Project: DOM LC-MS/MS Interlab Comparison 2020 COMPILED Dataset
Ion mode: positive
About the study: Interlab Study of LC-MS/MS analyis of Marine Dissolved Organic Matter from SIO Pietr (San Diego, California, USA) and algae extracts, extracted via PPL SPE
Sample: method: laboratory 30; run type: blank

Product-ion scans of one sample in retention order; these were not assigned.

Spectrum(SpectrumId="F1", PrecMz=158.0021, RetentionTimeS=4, mz=[55.934,78.997,97.007,106.991,111.968,125.002,125.960,128.950,129.978,135.945,146.961,148.018,153.955], rel_int=[89,65,210,331,39,999,21,94,23,49,101,27,54])

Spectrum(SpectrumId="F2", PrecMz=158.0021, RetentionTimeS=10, mz=[55.934,78.997,88.968,97.007,106.991,111.968,125.002,125.960,128.950,129.978,135.945,146.961,148.018,153.955], rel_int=[83,69,21,213,362,35,999,22,97,22,52,93,25,50])

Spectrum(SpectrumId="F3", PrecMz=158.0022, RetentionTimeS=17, mz=[55.934,78.997,90.947,97.007,106.991,111.968,125.002,125.960,128.950,129.978,135.945,146.960,148.018,153.955], rel_int=[88,70,21,223,380,35,999,24,102,22,54,93,23,49])

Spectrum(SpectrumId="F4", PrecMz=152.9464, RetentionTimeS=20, mz=[70.941,84.011,88.952,88.990,93.069,102.021,107.000,111.968,112.006,120.032,129.978,130.016,134.059,148.026], rel_int=[76,99,61,95,61,392,194,216,123,217,139,999,72,334])

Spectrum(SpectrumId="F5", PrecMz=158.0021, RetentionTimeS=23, mz=[55.934,78.997,88.968,90.947,97.007,106.991,111.968,125.002,125.960,128.950,135.945,146.960,148.018,153.955], rel_int=[89,73,20,21,205,389,37,999,24,103,52,79,22,48])

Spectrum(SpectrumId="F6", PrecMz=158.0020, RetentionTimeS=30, mz=[55.934,78.997,97.007,106.991,111.968,125.002,125.960,128.950,135.945,146.960,148.018,153.955], rel_int=[90,71,207,389,36,999,21,94,52,82,24,49])

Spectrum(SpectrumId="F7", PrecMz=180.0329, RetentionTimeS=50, mz=[100.024,105.033,111.968,114.970,118.034,120.080,128.986,129.977,143.001,155.001,157.017,157.973,158.016,174.984], rel_int=[51,125,79,82,39,60,105,51,80,40,999,33,188,33])

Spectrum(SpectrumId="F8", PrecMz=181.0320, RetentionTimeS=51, mz=[70.941,111.968,115.969,116.965,128.950,129.978,130.981,139.962,144.997,146.960,156.996,157.973,158.016,159.012], rel_int=[33,136,45,90,36,87,103,35,78,37,45,70,456,999])

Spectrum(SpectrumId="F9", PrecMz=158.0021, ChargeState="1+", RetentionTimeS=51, mz=[55.934,78.997,84.959,97.007,102.970,106.991,111.968,125.002,128.950,129.978,130.981,144.997,146.961,153.955], rel_int=[44,58,245,216,57,325,100,999,42,55,42,25,46,25])

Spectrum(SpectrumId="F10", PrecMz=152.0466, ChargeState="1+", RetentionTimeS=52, mz=[58.065,59.073,92.900,97.007,101.025,106.003,107.959,125.002,128.018,128.986,129.019,130.016,147.030,152.046], rel_int=[179,226,13,15,24,14,15,16,12,17,71,21,23,999])

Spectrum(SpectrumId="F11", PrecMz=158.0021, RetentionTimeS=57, mz=[55.934,78.997,97.007,106.991,111.968,125.002,128.950,135.945,146.960,153.955], rel_int=[71,75,210,422,36,999,92,43,72,38])

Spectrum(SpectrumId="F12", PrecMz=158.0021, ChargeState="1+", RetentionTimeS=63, mz=[55.934,78.997,97.007,106.991,111.968,125.002,128.950,135.945,146.961,148.018,153.955], rel_int=[87,81,204,444,35,999,109,52,76,21,48])
